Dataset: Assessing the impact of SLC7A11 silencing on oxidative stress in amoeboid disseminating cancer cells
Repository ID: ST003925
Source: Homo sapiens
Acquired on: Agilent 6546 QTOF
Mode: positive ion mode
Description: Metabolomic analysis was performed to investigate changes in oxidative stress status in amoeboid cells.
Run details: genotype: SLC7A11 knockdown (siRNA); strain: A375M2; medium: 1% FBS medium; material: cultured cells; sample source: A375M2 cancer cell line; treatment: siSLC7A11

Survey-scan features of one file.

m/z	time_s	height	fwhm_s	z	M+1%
213.122	535	9.7e3	5	-	-
319.134	535	8.6e3	6	-	-
357.070	535	7.4e3	11	-	-
200.929	535	5.0e3	21	-	-
473.167	535	4.5e3	21	1	45
218.938	536	1.1e4	20	-	-
410.816	536	6.7e3	20	-	-
136.061	536	6.1e3	19	-	-
287.096	537	9.3e3	5	-	-
183.111	537	6.0e3	4	-	-
197.923	537	5.1e3	18	-	-
479.023	537	4.8e3	5	-	-
128.070	538	1.2e4	8	-	-
198.140	538	1.2e4	7	-	-
265.114	538	8.4e3	6	-	-
302.890	538	7.9e3	20	-	-
457.042	538	7.9e3	6	-	-
215.138	538	7.6e3	6	-	-
100.038	538	7.0e3	7	-	-
169.133	538	6.1e3	6	-	-
155.117	538	6.1e3	6	-	-
308.193	538	5.3e3	7	-	-
126.936	539	1.1e4	18	-	-
100.075	539	7.2e3	10	-	-
143.081	539	6.4e3	7	-	-
239.966	540	1.0e4	20	-	-
158.968	540	7.9e3	23	-	-
158.095	540	6.4e3	6	-	-
278.905	540	5.1e3	19	-	-
180.929	541	2.2e4	20	-	-
198.939	541	2.1e4	21	1	22
374.903	541	1.3e4	23	1	24
566.843	541	1.3e4	19	-	-
304.886	541	6.4e3	47	-	-
409.201	541	4.6e3	9	-	-
117.930	542	1.4e4	19	-	-
140.949	542	1.1e4	21	-	-
211.143	542	5.6e3	19	-	-
218.888	543	1.1e4	52	-	-
396.883	543	8.0e3	18	-	-
327.199	543	6.6e3	7	-	-
218.909	543	6.1e3	20	-	-
365.154	543	5.0e3	6	-	-
298.869	544	1.6e4	20	-	-
441.785	544	8.5e3	7	2	48
109.942	544	8.0e3	19	-	-
118.946	544	6.5e3	19	-	-
233.890	544	4.8e3	15	-	-
450.808	545	1.0e4	21	-	-
227.174	545	8.9e3	9	-	-
136.930	545	8.3e3	20	-	-
100.111	545	7.5e3	8	-	-
102.942	545	7.3e3	19	-	-
282.892	545	6.7e3	19	-	-
224.885	545	5.4e3	18	-	-
599.387	546	1.2e4	7	1	38
223.140	546	8.8e3	9	-	-
380.262	546	7.3e3	4	-	-
648.752	546	5.3e3	29	-	-
352.932	546	5.3e3	17	-	-
320.850	546	5.2e3	17	-	-
110.008	546	4.8e3	20	-	-
578.363	547	1.1e4	5	1	41
764.781	548	4.7e3	20	-	-
124.075	549	5.3e3	7	-	-
212.039	551	6.3e3	7	-	-
174.023	551	5.0e3	15	-	-
363.160	552	1.6e4	7	1	16
339.084	552	6.0e3	12	-	-
303.061	552	5.4e3	15	-	-
363.021	552	4.6e3	13	-	-
401.938	553	2.3e4	17	-	-
512.090	553	1.7e4	15	-	-
287.083	553	9.9e3	14	-	-
143.996	553	9.1e3	17	-	-
193.094	553	8.1e3	6	-	-
124.042	553	7.0e3	17	-	-
328.068	553	5.7e3	11	-	-
671.108	553	4.9e3	6	-	-
655.132	553	4.7e3	4	-	-
352.506	553	4.6e3	12	-	-
506.073	554	2.4e4	14	-	-
138.029	554	1.9e4	17	-	-
566.977	554	1.5e4	16	1	28
704.012	554	7.9e3	15	-	-
491.098	554	7.6e3	14	-	-
455.118	554	5.8e3	15	-	-
462.841	554	5.5e3	13	-	-
344.042	554	4.7e3	13	-	-
360.494	554	4.6e3	14	-	-
135.067	555	2.3e4	6	1	14
407.955	555	2.0e4	14	-	-
351.091	555	9.7e3	6	-	-
380.957	555	9.0e3	17	1	36
621.863	555	8.7e3	15	-	-
123.045	555	8.3e3	17	-	-
474.118	555	8.2e3	13	-	-
550.999	555	6.7e3	14	-	-
192.032	555	6.0e3	14	-	-
719.981	555	6.0e3	15	1	38
102.091	555	5.9e3	15	-	-
347.064	555	5.9e3	10	-	-
488.131	555	5.3e3	5	-	-
198.961	555	5.1e3	40	-	-
146.069	555	4.9e3	11	-	-
299.996	555	4.7e3	13	-	-
202.923	556	2.0e4	23	-	-
329.109	556	1.5e4	7	1	25
681.168	556	1.0e4	5	-	-
312.093	556	1.0e4	12	-	-
165.054	556	7.5e3	5	-	-
846.209	556	5.8e3	5	-	-
107.048	556	5.3e3	5	-	-
605.895	556	5.1e3	13	-	-
373.946	556	4.9e3	14	-	-
521.037	556	4.9e3	5	-	-
616.828	556	4.7e3	10	-	-
616.814	556	4.7e3	12	-	-
224.905	556	4.6e3	69	-	-
343.987	557	2.3e4	15	-	-
127.065	557	2.2e4	16	-	-
265.102	557	2.0e4	14	-	-
418.878	557	1.7e4	17	-	-
440.860	557	1.3e4	15	-	-
167.058	557	9.3e3	14	-	-
112.006	557	8.6e3	17	-	-
348.054	557	7.1e3	15	-	-
120.080	557	7.0e3	7	-	-
524.997	557	7.0e3	14	-	-
507.076	557	6.5e3	13	-	-
683.038	557	6.0e3	13	1	45
420.854	557	5.9e3	20	-	-
978.827	557	4.7e3	14	-	-
710.025	557	4.6e3	15	-	-
396.895	558	1.8e4	18	-	-
365.968	558	1.7e4	15	-	-
496.112	558	1.6e4	15	-	-
571.884	558	1.1e4	17	-	-
632.786	558	1.1e4	14	-	-
610.805	558	1.0e4	68	-	-
524.005	558	9.1e3	13	1	32
112.978	558	8.1e3	17	-	-
583.905	558	5.4e3	13	-	-
616.819	558	5.0e3	20	-	-
780.887	558	5.0e3	17	-	-
912.888	558	4.8e3	13	-	-
363.990	559	2.4e4	16	-	-
331.085	559	1.7e4	14	-	-
100.027	559	1.6e4	17	-	-
533.937	559	1.4e4	16	-	-
369.041	559	1.2e4	10	-	-
572.993	559	1.2e4	14	-	-
736.921	559	1.1e4	15	-	-
732.014	559	8.4e3	15	1	29
758.903	559	7.6e3	15	-	-
534.080	559	7.5e3	9	1	29
341.041	559	7.1e3	10	-	-
668.047	559	7.0e3	11	-	-
531.006	559	7.0e3	13	-	-
752.887	559	6.7e3	15	-	-
720.961	559	6.2e3	13	-	-
339.964	559	6.1e3	15	-	-
381.942	559	5.3e3	15	-	-
545.995	559	5.0e3	15	-	-
682.035	560	2.3e4	14	-	-
714.941	560	2.2e4	12	1	13
182.020	560	2.0e4	16	-	-
452.149	560	1.9e4	13	1	36
342.998	560	9.4e3	15	-	-
769.828	560	9.3e3	12	-	-
1013.225	560	8.1e3	6	-	-
753.859	560	7.0e3	15	-	-
934.864	560	6.9e3	13	-	-
409.181	560	6.8e3	7	-	-
738.031	560	6.7e3	12	-	-
224.113	560	5.5e3	13	-	-
699.118	560	5.5e3	8	-	-
830.730	560	5.4e3	17	-	-
912.876	560	5.4e3	14	-	-
956.844	560	5.2e3	15	-	-
813.788	560	5.1e3	13	-	-
615.847	560	4.9e3	17	-	-
492.094	560	4.7e3	11	-	-
786.909	560	4.7e3	9	-	-
808.747	560	4.6e3	16	-	-
507.024	560	4.5e3	13	-	-
490.096	561	2.3e4	13	-	-
599.882	561	1.7e4	15	1	14
124.060	561	1.0e4	17	-	-
661.151	561	8.3e3	13	-	-
677.128	561	8.3e3	15	-	-
786.900	561	8.2e3	13	-	-
720.946	561	8.0e3	13	-	-
560.958	561	7.5e3	17	-	-
333.071	561	7.3e3	14	-	-
593.862	561	7.1e3	19	-	-
698.965	561	7.0e3	12	-	-
150.075	561	6.9e3	14	-	-
775.843	561	6.8e3	13	-	-
742.932	561	6.7e3	13	-	-
797.824	561	6.4e3	14	-	-
791.808	561	6.4e3	15	-	-
361.967	561	6.3e3	13	-	-
599.387	561	6.2e3	6	1	45
142.015	561	6.1e3	17	-	-
654.769	561	5.5e3	24	-	-
676.749	561	4.6e3	16	-	-
557.894	561	4.5e3	17	-	-
544.994	562	2.0e4	15	-	-
764.914	562	7.2e3	14	1	38
253.540	562	6.9e3	13	-	-
332.088	562	6.3e3	12	-	-
497.115	562	5.7e3	15	1	49
638.801	562	5.3e3	18	-	-
266.103	562	5.2e3	14	-	-
609.830	562	5.2e3	16	-	-
726.000	562	5.1e3	15	-	-
791.816	562	4.7e3	11	-	-
513.093	562	4.5e3	14	-	-
128.001	563	1.8e4	16	-	-
168.050	563	1.5e4	18	-	-
155.153	563	5.0e3	10	-	-
316.210	564	7.9e3	7	-	-
632.789	564	6.6e3	8	-	-
594.839	564	6.2e3	20	-	-
275.145	564	4.6e3	5	-	-
114.091	566	2.1e4	8	-	-
377.142	566	4.6e3	8	-	-
124.086	567	4.5e3	15	-	-
198.961	567	4.5e3	69	-	-
407.186	569	1.6e4	8	1	15
315.012	569	6.1e3	5	-	-
372.120	570	2.0e4	6	1	21
121.050	570	5.8e3	62	-	-
521.037	570	4.9e3	6	-	-
107.048	571	1.3e4	7	-	-
165.053	571	1.1e4	7	-	-
359.762	571	1.0e4	5	-	-
251.101	571	8.6e3	7	-	-
134.059	571	6.5e3	6	-	-
351.090	571	6.5e3	6	-	-
696.534	572	1.4e4	6	1	53
370.158	572	7.2e3	7	-	-
113.022	573	1.9e4	33	-	-
432.277	573	9.8e3	6	-	-
195.112	573	8.8e3	9	-	-
287.096	573	5.8e3	6	-	-
169.132	573	5.4e3	4	-	-
954.081	573	4.7e3	6	-	-
415.250	573	4.7e3	4	-	-
597.135	574	9.2e3	12	1	48
247.105	574	6.6e3	5	-	-
468.314	574	6.4e3	6	-	-
180.071	574	6.4e3	13	-	-
932.084	574	5.5e3	12	1	34
485.151	574	5.2e3	11	-	-
143.081	574	4.6e3	9	-	-
201.078	574	4.5e3	12	-	-
267.078	575	1.5e4	12	1	28
794.073	575	1.2e4	14	1	40
405.523	575	9.6e3	14	2	40
133.031	575	7.4e3	6	-	-
297.086	575	6.6e3	5	-	-
227.101	575	5.5e3	10	-	-
416.109	575	4.9e3	12	-	-
246.168	576	1.9e4	6	1	18
158.026	576	1.9e4	10	-	-
287.068	576	1.3e4	11	-	-
778.107	576	1.2e4	14	1	36
756.118	576	1.0e4	12	1	45
212.036	576	8.6e3	12	-	-
986.001	576	6.8e3	12	-	-
800.087	576	6.5e3	15	1	38
756.131	576	6.3e3	14	1	40
992.025	576	5.3e3	9	-	-
370.105	577	2.2e4	11	1	19
340.258	577	1.8e4	6	-	-
209.090	577	1.4e4	11	1	18
255.096	577	9.8e3	12	-	-
970.036	577	8.4e3	14	1	47
128.070	577	7.6e3	11	-	-
275.567	577	7.0e3	8	-	-
290.580	577	6.4e3	14	2	52
810.038	577	5.6e3	13	1	36
954.068	577	5.5e3	13	1	46
307.098	577	5.3e3	13	-	-
421.165	577	5.3e3	6	-	-
272.184	577	5.0e3	5	-	-
300.070	577	5.0e3	13	-	-
932.098	577	4.6e3	12	1	53
291.093	578	2.2e4	6	-	-
602.146	578	2.0e4	13	1	30
669.487	578	1.8e4	5	1	47
455.157	578	1.2e4	11	1	33
261.089	578	1.2e4	7	-	-
948.055	578	1.1e4	13	-	-
810.044	578	7.2e3	10	1	28
624.128	578	5.8e3	13	1	49
816.055	578	5.5e3	16	1	44
618.112	578	5.5e3	15	-	-
992.015	578	4.9e3	16	-	-
633.462	578	4.7e3	5	-	-
386.550	579	5.9e3	10	-	-
521.254	579	5.2e3	6	-	-
277.078	580	9.3e3	6	1	22
317.542	580	5.6e3	13	-	-
136.061	580	4.8e3	58	-	-
147.091	581	1.8e4	6	-	-
451.213	581	1.3e4	8	1	21
204.038	581	6.9e3	15	-	-
283.071	582	7.5e3	6	-	-
201.101	582	4.9e3	24	-	-
429.141	583	6.0e3	11	-	-
118.122	583	5.5e3	4	-	-
320.851	583	4.9e3	50	-	-
319.171	583	4.7e3	5	-	-
127.072	584	7.3e3	41	-	-
171.111	584	7.1e3	7	-	-
476.304	585	1.1e4	5	1	28
497.233	585	6.3e3	4	-	-
302.891	585	6.0e3	62	-	-
398.873	585	5.6e3	88	-	-
117.930	586	1.4e4	89	-	-
298.868	587	1.5e4	126	-	-
196.916	587	1.2e4	33	-	-
376.892	587	7.7e3	93	-	-
213.072	587	7.2e3	9	-	-
198.939	588	2.1e4	137	-	-
282.891	588	7.7e3	19	-	-
264.130	588	5.8e3	6	-	-
224.885	588	5.6e3	8	-	-
100.963	588	5.4e3	43	-	-
212.088	588	5.4e3	6	-	-
824.712	588	5.2e3	24	-	-
116.088	588	4.5e3	54	-	-
565.279	589	7.8e3	5	-	-
110.008	589	6.8e3	76	-	-
410.816	589	6.2e3	88	-	-
169.075	589	5.3e3	6	-	-
264.897	589	5.0e3	46	-	-
808.748	589	4.7e3	27	-	-
450.808	590	1.0e4	79	-	-
619.412	590	6.9e3	6	-	-
195.111	590	5.1e3	10	-	-
214.927	591	1.7e4	18	-	-
239.965	591	1.3e4	137	-	-
604.789	592	1.0e4	90	-	-
495.238	593	1.5e4	6	1	27
300.216	593	8.2e3	5	-	-
269.111	593	7.6e3	11	-	-
278.905	593	4.7e3	60	-	-
246.933	594	1.1e4	122	-	-
218.938	594	9.8e3	84	-	-
109.942	594	9.3e3	88	-	-
200.928	594	5.2e3	61	-	-
472.791	594	4.5e3	30	-	-
520.330	595	1.0e4	5	-	-
498.801	595	7.4e3	5	2	71
396.884	595	6.1e3	14	-	-
642.736	595	5.6e3	51	-	-
239.123	595	5.1e3	8	-	-
541.259	595	4.8e3	4	-	-
560.189	595	4.7e3	7	-	-
233.890	596	5.4e3	75	-	-
334.220	597	1.3e4	5	-	-
126.936	597	1.2e4	68	-	-
416.225	597	5.7e3	5	-	-
102.942	598	7.0e3	90	-	-
363.197	598	4.8e3	4	-	-
288.179	599	1.1e4	5	-	-
609.306	599	7.4e3	6	-	-
626.769	599	7.2e3	77	-	-
218.909	599	6.5e3	92	-	-
370.159	601	5.6e3	6	-	-
824.716	601	4.7e3	15	-	-
297.086	602	1.7e4	6	-	-
196.916	602	1.4e4	9	-	-
304.885	602	7.4e3	67	-	-
732.494	602	5.7e3	5	-	-
202.085	602	5.0e3	5	-	-
136.930	603	9.8e3	89	-	-
176.979	603	5.9e3	4	-	-
133.031	603	5.6e3	6	-	-
267.119	603	4.5e3	9	-	-
295.125	604	1.5e4	6	-	-
539.264	604	1.2e4	7	1	28
186.057	604	7.1e3	7	-	-
564.355	605	9.3e3	6	-	-
101.070	607	1.5e4	5	-	-
471.058	607	1.1e4	6	-	-
301.112	607	1.0e4	5	-	-
453.341	607	7.7e3	5	-	-
112.111	607	6.1e3	5	-	-
295.095	607	4.9e3	5	-	-
279.130	608	1.7e4	5	-	-
290.195	608	1.4e4	6	-	-
115.086	608	1.2e4	5	-	-
229.153	608	1.1e4	5	-	-
334.114	608	1.1e4	6	-	-
653.330	608	8.3e3	4	-	-
